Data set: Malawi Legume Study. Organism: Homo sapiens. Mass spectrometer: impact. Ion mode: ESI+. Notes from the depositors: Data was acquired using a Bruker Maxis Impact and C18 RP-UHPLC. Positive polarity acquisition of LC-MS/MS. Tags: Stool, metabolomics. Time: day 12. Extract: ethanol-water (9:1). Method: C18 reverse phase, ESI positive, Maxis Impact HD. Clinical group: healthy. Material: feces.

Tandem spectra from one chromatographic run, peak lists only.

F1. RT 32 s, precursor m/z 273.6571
<pre>
82.0678	18
84.0823	26
110.0688	38
126.0558	35
146.0189	13
155.0802	20
156.0751	100
157.0776	14
167.1182	21
168.0641	31
169.1328	20
186.0772	22
189.9558	13
195.1257	25
210.0626	16
220.9970	15
225.1041	15
236.1251	16
252.8694	14
258.1646	19
265.9555	17
267.0659	18
</pre>

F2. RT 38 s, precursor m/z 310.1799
<pre>
81.0656	4
98.0611	6
116.0687	7
119.0886	4
123.0850	4
126.0514	6
133.0462	3
165.1242	3
166.0851	4
166.1674	3
167.1215	2
169.1264	3
195.1060	5
213.1239	64
214.1348	9
220.9724	3
247.1326	3
252.0424	2
279.0872	3
293.2509	3
308.1369	4
310.1755	100
</pre>

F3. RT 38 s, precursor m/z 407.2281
<pre>
97.0271	6
116.0746	8
126.0573	14
127.0270	11
138.0545	7
152.1260	6
178.0090	7
187.0614	9
194.1252	8
195.1140	17
213.1191	30
229.0350	10
249.1105	8
277.0226	8
281.9279	6
283.0581	11
298.0725	9
310.1873	17
318.9247	11
339.2262	13
375.9654	7
407.2237	100
</pre>

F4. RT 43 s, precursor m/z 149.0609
<pre>
84.0438	7
99.0428	4
100.9911	5
103.0557	4
105.0317	10
107.0212	8
114.0254	6
122.0177	8
125.0021	4
130.0867	5
137.0267	6
145.1721	4
149.0588	100
</pre>

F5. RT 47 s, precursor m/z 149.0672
<pre>
80.9905	41
85.0273	29
105.0296	100
106.0362	48
121.0277	33
122.0147	47
130.0512	28
132.0029	78
133.0619	38
135.0391	48
</pre>

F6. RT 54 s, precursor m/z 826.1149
<pre>
145.0487	5
146.0587	11
188.0735	22
205.0986	21
211.0819	5
222.0177	7
269.9832	7
280.0485	5
290.9376	6
405.1335	7
415.9726	7
441.5235	8
513.6634	6
539.9929	12
558.0156	6
622.0269	100
623.0220	17
644.0264	13
684.9577	6
734.9976	8
747.0142	10
762.0337	6
</pre>

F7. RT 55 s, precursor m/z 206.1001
<pre>
115.0509	1
117.0571	1
118.0647	9
130.0628	1
131.0683	2
132.0801	9
142.0600	2
143.0717	2
144.0468	1
144.0815	12
146.0602	41
147.0676	3
159.0917	10
170.0582	6
188.0708	100
189.0488	2
189.0741	9
190.0830	1
195.0163	1
206.1004	2
</pre>

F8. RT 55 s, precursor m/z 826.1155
<pre>
125.9892	6
130.0669	7
188.0718	9
189.0742	10
203.0508	7
205.0946	40
289.9388	8
331.9517	6
365.0359	6
415.9695	10
422.0626	7
477.9895	8
539.9920	7
587.4453	6
614.0633	6
622.0281	100
623.0368	17
643.7829	6
644.0136	10
734.4763	8
747.0143	7
748.7192	7
</pre>

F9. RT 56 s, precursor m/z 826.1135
<pre>
188.0738	32
203.0529	7
205.0963	36
206.0992	5
208.0114	4
228.0841	7
267.9482	4
356.9923	5
433.0032	4
475.9930	5
477.9848	7
480.1309	5
530.8747	5
538.6987	4
540.0065	9
557.5724	4
621.9514	4
622.0269	100
623.0266	11
624.0430	6
644.0243	9
770.1772	4
</pre>

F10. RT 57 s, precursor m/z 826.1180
<pre>
146.0576	6
188.0699	37
189.0792	4
203.0538	8
205.0999	34
206.9731	6
207.1014	4
248.9191	4
405.4859	4
413.9812	5
427.0539	4
477.9776	5
493.2043	4
540.0043	7
622.0259	100
623.0342	10
624.0358	4
644.0209	4
645.4565	4
691.0132	4
695.9411	4
722.3503	5
</pre>

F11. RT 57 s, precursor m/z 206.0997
<pre>
115.0543	2
117.0594	2
118.0646	11
119.0683	2
130.0647	3
132.0810	4
133.0863	1
142.0659	3
143.0718	4
144.0481	1
144.0818	9
146.0604	40
147.0632	3
159.0918	8
170.0588	4
188.0712	100
189.0733	8
190.0737	1
</pre>

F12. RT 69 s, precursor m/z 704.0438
<pre>
80.9437	6
203.0541	6
261.1460	6
290.9334	6
337.1132	6
339.1129	5
433.9213	8
446.7974	6
481.8065	6
521.9999	6
555.1179	5
575.8857	8
600.7528	6
602.0365	5
605.1447	5
609.1631	5
626.1792	8
641.0071	5
643.8956	10
644.0104	100
645.0219	24
678.9956	6
</pre>

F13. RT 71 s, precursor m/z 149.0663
<pre>
77.0394	30
95.0497	28
98.0175	26
104.0048	23
105.0325	100
116.0004	23
122.0180	42
125.9616	20
126.0963	30
128.0182	25
130.0079	19
143.0296	18
</pre>

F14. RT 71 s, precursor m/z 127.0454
<pre>
84.9582	100
85.0416	22
102.9698	69
</pre>

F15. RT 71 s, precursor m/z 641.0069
<pre>
149.0594	81
274.9365	59
356.9515	51
382.9183	51
393.9445	57
398.8908	70
437.9997	54
461.8897	57
466.8283	54
471.8791	68
481.0008	86
492.9783	84
495.9461	57
500.9141	97
539.3347	51
546.0305	70
602.0188	65
606.1293	51
614.1219	51
614.8073	81
637.9964	51
641.0020	100
</pre>

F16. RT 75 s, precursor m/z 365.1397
<pre>
95.0831	7
139.0561	11
158.0856	10
159.1156	9
171.0254	9
179.1425	6
199.0384	7
203.9655	11
207.1037	13
223.1568	16
235.0093	7
246.1200	7
252.8811	8
260.9026	7
262.9423	8
263.0876	7
302.8485	8
322.1282	13
323.1648	6
339.2397	8
359.2375	7
365.1357	100
</pre>

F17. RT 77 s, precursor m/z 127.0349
<pre>
82.0191	9
84.9585	37
86.9532	10
99.0435	13
100.0748	7
108.0318	6
109.0301	12
116.9703	6
120.9841	7
127.0370	100
</pre>

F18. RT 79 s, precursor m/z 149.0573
<pre>
91.0249	6
105.0321	32
114.0470	6
122.0148	4
130.0843	3
131.9356	5
132.0031	17
149.0598	100
</pre>

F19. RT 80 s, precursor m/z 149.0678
<pre>
83.0406	42
95.0490	48
104.0111	42
105.0352	100
125.0540	68
128.9834	48
129.9936	42
130.0113	56
130.0502	38
131.9731	38
131.9998	52
</pre>

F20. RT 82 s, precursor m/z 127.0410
<pre>
84.0454	12
84.9249	6
84.9575	13
86.9544	6
97.0072	6
109.0286	16
116.0106	8
120.9842	5
127.0397	100
</pre>

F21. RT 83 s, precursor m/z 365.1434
<pre>
235.9824	44
239.0789	54
243.0988	50
247.0227	90
249.7274	66
250.9317	38
258.9187	50
258.9452	52
263.0874	44
276.0891	50
278.9697	50
288.0534	62
332.8677	40
336.3974	78
337.1989	32
339.2226	100
346.0695	52
363.2016	38
</pre>

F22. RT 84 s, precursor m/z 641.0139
<pre>
194.0902	32
275.9010	32
278.9734	35
289.9495	39
310.1229	48
352.9991	44
353.0289	29
356.9234	50
384.9213	34
393.9683	44
428.9809	35
453.9131	50
487.0768	29
524.4548	35
531.5411	31
532.5465	40
540.0029	34
543.4634	29
546.0566	31
582.2378	29
602.0247	100
639.5044	39
</pre>

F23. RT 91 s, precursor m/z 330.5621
<pre>
91.0519	8
105.0173	8
105.0315	9
133.0821	8
135.0030	7
149.0606	100
162.0551	28
190.0485	16
192.0302	13
208.0598	16
209.0592	10
210.0428	17
224.0102	8
228.0486	8
238.0459	17
248.9463	9
256.0515	9
282.0279	75
299.9890	8
300.0416	8
311.0728	8
313.2648	7
</pre>

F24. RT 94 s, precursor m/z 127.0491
<pre>
81.0350	26
84.9579	100
86.9600	27
102.9696	73
109.0280	51
110.0615	33
118.9460	25
</pre>

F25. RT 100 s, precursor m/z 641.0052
<pre>
138.0581	64
209.9296	55
235.0376	95
274.9395	100
278.0581	64
298.9939	93
337.0874	57
360.9751	55
362.9974	55
366.3686	64
366.9432	50
378.9526	60
414.4189	88
432.8598	55
445.1744	74
473.0267	55
493.1512	52
497.2213	60
498.5734	55
529.5703	52
578.8367	67
581.9355	60
</pre>

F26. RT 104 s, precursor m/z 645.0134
<pre>
158.9624	26
228.9540	27
339.2169	34
341.2304	23
368.0740	39
369.0950	29
411.1903	35
414.0272	29
430.8573	22
439.0898	30
440.2418	38
479.0009	38
479.5532	38
488.8520	23
494.2863	30
498.9711	29
501.1641	21
558.5292	23
602.0264	42
603.0043	25
622.0316	21
645.0148	100
</pre>

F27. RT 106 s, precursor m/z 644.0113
<pre>
116.0598	4
274.8250	4
292.8535	4
313.1260	5
345.0789	4
348.0539	4
376.8922	3
409.9068	6
417.1311	3
444.8723	5
463.2120	7
470.3575	3
488.8633	5
503.3608	3
507.9357	4
521.9968	4
581.9689	4
602.0149	5
617.9995	4
640.9988	6
641.5144	4
644.0103	100
</pre>

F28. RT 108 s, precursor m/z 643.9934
<pre>
105.0333	34
193.9471	27
233.0014	21
300.0142	23
303.1567	31
312.7916	23
331.2185	35
331.9674	40
344.0428	22
345.1868	30
364.3519	24
395.9926	22
426.5114	35
448.2383	23
453.0985	37
455.9803	34
476.9275	34
502.9926	30
572.8260	35
622.0164	29
629.5024	22
641.0038	100
</pre>

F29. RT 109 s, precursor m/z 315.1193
<pre>
84.9641	4
98.0810	5
105.0353	17
110.1058	3
111.0885	3
116.0727	4
149.0589	100
150.0257	2
150.0607	12
151.0680	3
153.0532	3
155.0693	3
167.0839	3
192.9036	3
241.0211	6
245.0527	3
261.1523	4
261.9443	3
281.9561	4
286.0164	3
289.0675	4
313.2038	2
</pre>

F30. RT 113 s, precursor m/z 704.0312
<pre>
125.0284	9
234.0123	7
308.9772	8
391.1847	7
419.4856	7
429.4745	7
455.9813	8
457.9290	8
468.8821	10
499.7783	9
553.6543	7
558.1113	7
561.9758	8
567.8546	7
577.9434	7
598.0856	7
600.0078	10
618.9650	8
622.0537	9
623.0342	9
644.0102	100
645.0256	15
</pre>

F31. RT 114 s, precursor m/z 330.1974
<pre>
86.0948	30
110.0720	8
126.0530	9
135.0555	14
149.0594	100
150.0080	10
156.0400	8
156.0775	28
165.0529	9
166.0484	7
180.0840	8
183.1472	19
210.9451	10
211.1430	18
237.8811	9
255.1528	8
259.1058	9
263.0788	9
274.1559	23
297.8822	8
312.1829	9
330.1991	27
</pre>

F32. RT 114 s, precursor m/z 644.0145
<pre>
206.9087	10
265.0197	7
329.0500	9
360.8776	10
368.8646	8
369.0239	7
389.0868	7
451.5519	7
465.0887	10
471.9851	7
478.5652	9
489.9432	8
501.0255	7
543.9052	8
586.5429	10
602.0081	11
602.0427	12
606.2986	9
640.9723	9
641.4156	8
641.5037	12
644.0060	100
</pre>

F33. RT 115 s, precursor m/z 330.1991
<pre>
86.0951	15
95.0889	9
116.0763	10
149.0598	100
150.0626	8
153.0224	8
156.0769	25
157.0801	9
172.9556	9
183.1481	21
187.1452	8
195.1142	8
207.1244	10
211.1460	31
226.1334	7
248.0179	8
255.1392	10
272.0019	7
274.1605	20
294.1907	7
312.1915	8
330.1946	19
</pre>

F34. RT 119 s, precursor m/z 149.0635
<pre>
93.0684	25
98.9870	41
105.0332	100
106.8603	15
117.0519	30
130.0302	32
130.9619	31
133.9694	16
137.0047	27
145.0081	21
</pre>

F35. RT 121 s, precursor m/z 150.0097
<pre>
99.0018	70
105.0181	42
105.0327	68
126.9931	38
132.0027	27
132.9018	28
136.0958	30
138.0057	45
144.9824	23
150.0117	100
</pre>

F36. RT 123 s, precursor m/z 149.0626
<pre>
95.0466	5
105.0324	17
122.0144	6
126.0236	7
129.9531	4
139.9828	5
140.9863	5
149.0590	100
</pre>

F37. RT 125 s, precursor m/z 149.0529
<pre>
89.0569	31
97.0078	25
105.0325	100
106.0362	26
122.0120	16
126.9305	42
130.0040	18
132.0023	40
134.0411	27
137.9858	33
138.0330	32
</pre>

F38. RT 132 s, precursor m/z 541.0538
<pre>
92.0472	17
93.9774	10
108.0389	8
116.0225	9
156.0078	38
164.9570	9
195.1219	9
222.1062	8
263.0703	7
269.0323	9
271.0308	100
272.0342	12
273.0221	8
289.9731	11
346.9860	8
351.1267	8
359.9273	8
363.0054	10
387.4745	8
400.1015	10
469.9753	8
484.5855	9
</pre>

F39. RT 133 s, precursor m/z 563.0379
<pre>
181.1102	7
199.7842	6
284.9865	7
293.0109	100
294.0187	16
295.0102	19
332.0202	6
332.9583	9
336.0187	7
394.0558	10
394.1582	9
408.1277	7
408.9376	8
419.0314	6
433.1908	9
442.9471	8
462.9584	7
473.4081	7
487.5555	9
491.4297	6
500.0031	7
518.9445	7
</pre>

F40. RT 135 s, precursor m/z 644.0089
<pre>
269.9310	6
270.9816	5
312.1047	5
351.1035	6
397.6870	7
441.0506	6
445.0580	6
448.9714	6
482.0677	5
492.1430	6
506.0098	6
528.8997	7
530.9932	7
541.2304	6
555.0894	5
593.0492	6
593.7661	6
602.0207	12
621.4857	7
640.9874	12
641.1931	6
644.0127	100
</pre>

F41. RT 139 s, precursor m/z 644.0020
<pre>
206.9740	7
253.1283	8
261.0307	12
269.9332	10
311.0054	8
315.0477	8
356.9251	10
371.0750	10
422.9248	9
429.0042	8
453.9832	11
456.9704	8
457.0878	10
462.4799	9
522.9537	8
527.7483	8
548.6664	10
564.1013	10
602.0332	14
622.0301	15
641.0076	17
644.0099	100
</pre>

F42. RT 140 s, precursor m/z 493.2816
<pre>
91.0341	10
112.1127	13
120.0563	12
131.9586	10
147.0452	14
183.0083	11
196.0278	11
214.1979	12
215.0217	9
229.2028	13
233.1412	10
251.0662	17
265.0938	10
273.7055	11
322.1474	9
349.2559	15
375.2391	13
389.2545	9
429.4599	14
436.2232	12
469.1962	10
493.2863	100
</pre>

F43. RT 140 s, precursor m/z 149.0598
<pre>
80.9939	7
84.9604	5
95.0287	6
105.0283	8
122.0150	6
128.0151	7
131.9886	5
149.0590	100
</pre>

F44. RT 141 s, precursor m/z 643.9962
<pre>
121.0288	43
144.0348	50
160.9966	45
215.1230	54
290.8792	41
341.1344	37
350.0285	41
352.9778	48
353.4036	41
373.0118	48
424.8546	37
439.9741	39
454.9904	43
468.0095	48
479.4293	41
480.1833	55
518.0068	39
519.6951	39
566.0930	39
602.0360	100
625.3259	43
641.5049	77
</pre>

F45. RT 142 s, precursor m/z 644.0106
<pre>
173.0887	6
202.9984	5
225.0910	6
243.9417	5
260.9079	5
263.0744	6
309.1508	6
311.8281	5
334.9543	6
335.2103	5
352.0827	5
367.3433	7
386.9439	6
395.9668	5
434.0785	7
463.9348	5
563.0108	6
595.5596	7
602.0236	18
616.0529	7
641.0015	14
644.0136	100
</pre>

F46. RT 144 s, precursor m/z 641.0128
<pre>
125.0329	51
196.9558	69
221.0141	53
278.1543	65
286.1451	47
302.8698	100
322.0460	45
345.0695	57
358.9546	65
411.4028	57
450.9581	55
460.0909	45
464.2401	67
465.0502	45
485.9730	65
509.0072	53
529.9334	43
563.0054	49
566.1399	63
580.1509	43
582.0321	80
622.0515	63
</pre>

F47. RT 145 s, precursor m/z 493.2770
<pre>
117.0308	4
119.0488	11
129.1383	4
149.0593	5
161.0259	4
169.1367	4
171.1537	5
191.0391	4
218.0763	4
223.0764	6
229.2031	6
237.0915	4
265.0860	20
266.0907	8
348.1232	4
364.0739	4
365.1560	4
368.9390	4
396.1461	4
464.2891	4
466.0154	4
493.2825	100
</pre>

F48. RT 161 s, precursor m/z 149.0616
<pre>
98.0128	7
105.0138	5
105.0320	19
105.9606	5
120.0430	8
125.0314	7
127.0166	8
132.0044	9
133.0110	5
134.0820	4
145.0546	5
149.0598	100
</pre>

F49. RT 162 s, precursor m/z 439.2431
<pre>
116.9513	5
119.0471	15
129.1402	6
141.0323	6
147.0438	95
148.0476	17
203.1209	9
204.1011	77
205.1042	15
221.1318	9
257.0292	6
274.1973	18
275.1815	30
292.1542	6
292.2033	100
293.2037	26
318.1826	9
367.1584	7
407.4886	5
421.2136	6
421.3472	5
439.2425	49
</pre>

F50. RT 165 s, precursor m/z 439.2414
<pre>
119.0503	7
147.0445	97
163.0077	8
201.0604	16
204.1001	59
205.1074	12
221.1298	17
244.0602	11
256.0593	14
274.1837	9
275.1753	39
276.1792	12
291.0710	8
292.2005	100
293.2035	11
307.0005	7
323.0884	10
324.9146	7
422.1594	15
423.1635	10
434.4781	7
439.2471	44
</pre>

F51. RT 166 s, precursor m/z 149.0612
<pre>
87.0457	9
91.0038	7
105.0342	24
105.1058	5
106.0314	6
110.0078	7
126.9896	4
128.9858	6
130.1004	8
132.0023	11
134.1257	4
134.9756	8
137.0292	6
147.0322	7
149.0589	100
</pre>

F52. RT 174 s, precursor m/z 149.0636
<pre>
90.9028	6
105.0127	7
105.0340	19
130.0872	13
137.9915	7
147.0442	6
149.0597	100
</pre>

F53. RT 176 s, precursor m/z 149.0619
<pre>
78.9989	8
104.0078	7
105.0339	21
126.9962	6
128.0226	8
130.0045	5
131.9841	8
149.0613	100
</pre>

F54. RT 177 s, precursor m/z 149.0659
<pre>
105.0357	100
122.0031	30
123.0917	29
130.0071	28
130.9469	20
132.0009	28
</pre>

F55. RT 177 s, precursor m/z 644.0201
<pre>
207.0798	9
212.9090	9
226.9875	8
230.9911	6
303.0130	9
325.0266	8
353.9693	8
397.1669	8
398.1695	8
409.3176	7
440.1026	9
449.1062	7
450.9901	8
504.0730	9
521.8557	10
526.0823	7
535.0895	8
539.8262	7
547.8001	9
640.8792	7
641.2915	9
644.0137	100
</pre>

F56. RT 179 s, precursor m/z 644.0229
<pre>
121.0309	46
178.0605	46
218.9625	41
283.0371	39
299.3640	43
334.8970	63
335.2284	100
340.9467	43
372.8582	50
396.9733	39
403.2412	37
411.2413	50
434.1936	41
474.0247	56
510.1134	61
513.0972	56
523.2783	81
537.1756	59
554.0925	67
568.7557	39
594.1226	44
641.5054	56
</pre>

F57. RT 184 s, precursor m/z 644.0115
<pre>
195.0562	8
204.1033	9
232.9440	10
258.9315	11
294.1041	10
326.9768	9
347.1869	8
377.4473	9
414.8842	11
441.0940	12
491.9449	9
508.3264	15
509.1117	9
533.3762	9
542.6310	10
543.1653	9
557.1426	10
604.8604	9
641.0032	13
641.3669	8
641.5178	17
644.0101	100
</pre>

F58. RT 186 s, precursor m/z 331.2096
<pre>
89.0611	4
96.9191	3
97.1040	5
148.9332	3
149.0594	100
168.0269	5
171.0982	4
183.9851	3
186.9955	4
205.9991	5
233.1339	4
234.9306	4
242.1848	4
244.0819	7
248.0131	4
263.9962	5
268.9115	5
290.1222	4
299.0773	6
311.1602	4
329.1965	5
331.2102	49
</pre>

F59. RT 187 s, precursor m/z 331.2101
<pre>
118.0716	6
129.0555	6
149.0597	56
150.0625	12
160.9994	4
167.1112	6
171.0275	7
201.9496	5
204.0253	5
214.0085	5
215.0284	9
228.2059	4
247.0815	5
248.0214	6
285.2201	5
295.1089	5
311.0040	5
315.1005	5
329.1149	9
329.1898	21
331.2089	100
</pre>

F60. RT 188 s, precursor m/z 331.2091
<pre>
105.0349	3
110.0258	3
116.0760	3
149.0330	14
149.0612	36
150.0728	7
177.0246	5
187.1070	3
199.1176	3
200.9792	3
218.9434	3
237.1286	3
262.0367	5
272.0955	3
286.9360	3
298.6970	3
298.9640	4
301.1270	3
314.3041	4
329.1906	15
329.6588	4
331.2095	100
</pre>

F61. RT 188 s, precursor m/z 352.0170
<pre>
129.0997	5
136.0028	6
154.0187	7
159.0099	5
162.0984	5
189.0557	6
194.9483	6
199.0629	5
242.9560	4
243.0702	5
253.0476	5
271.0617	100
272.0674	7
281.0840	5
297.9647	5
300.9128	4
304.0643	5
309.2250	5
319.0070	6
329.0600	4
335.2751	7
337.9987	7
</pre>

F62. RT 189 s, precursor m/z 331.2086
<pre>
105.0332	4
116.1570	2
124.9611	2
148.9381	2
149.0594	29
150.0560	4
151.0626	3
183.1124	3
229.1279	3
233.0424	3
237.9709	2
256.9833	2
259.1075	2
264.0890	2
267.0967	2
288.1255	2
293.1642	2
303.0622	2
307.9770	3
329.1942	14
329.2553	3
331.2107	100
</pre>

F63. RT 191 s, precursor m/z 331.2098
<pre>
131.0011	2
142.0901	1
147.0459	2
149.0598	34
173.1232	1
178.1253	2
180.0267	2
181.0778	2
188.0601	1
227.1704	2
229.7969	2
243.0392	1
249.0534	2
255.1166	1
270.9981	2
276.0183	1
292.0098	2
310.8741	3
311.1145	2
328.3121	2
329.1966	8
331.2089	100
</pre>
